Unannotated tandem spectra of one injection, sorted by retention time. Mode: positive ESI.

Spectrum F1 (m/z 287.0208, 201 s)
(97.054 13),
(97.060 16),
(97.067 15),
(102.124 17),
(102.130 20),
(102.137 11),
(130.053 48),
(130.060 100),
(130.067 94),
(130.075 50),
(130.082 17),
(130.089 15),
(158.991 12),
(253.048 12)

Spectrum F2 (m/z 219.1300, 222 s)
(95.075 52),
(95.081 77),
(95.087 69),
(95.093 28),
(105.052 35),
(105.058 50),
(105.065 47),
(105.072 29),
(119.076 50),
(119.083 100),
(119.090 99),
(119.097 49),
(145.087 31),
(163.069 29)

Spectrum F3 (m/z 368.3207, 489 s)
(95.081 50),
(95.087 51),
(105.072 49),
(107.086 60),
(109.100 81),
(123.130 48),
(157.099 89),
(171.113 51),
(173.130 54),
(197.131 51),
(235.141 63),
(292.296 100),
(293.296 64),
(326.294 57)

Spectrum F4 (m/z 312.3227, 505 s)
(95.081 28),
(102.118 39),
(102.124 95),
(102.130 100),
(102.137 48),
(133.061 39),
(133.069 47),
(133.076 47),
(133.083 32),
(185.130 31),
(188.995 31),
(189.004 32),
(221.185 43),
(221.194 34)

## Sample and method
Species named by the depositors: Fungi
Instrument: micrOTOF
Preparation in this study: Crude extracts of fungal pure cultures analysed by UPLC-HR-ESI-MS/MS on a micrOTOF instrument.
Material: crude extract of pure culture
Setting: root endosphere of plants, Europe
Method: UPLC-HR-ESI-MS/MS micrOTOF
Project: Metabolomics-based chemotaxonomy of root endophytic fungi - UPLC-HR-ESI-MS/MS dataset
Tags: Endophytes, Fungi
MassIVE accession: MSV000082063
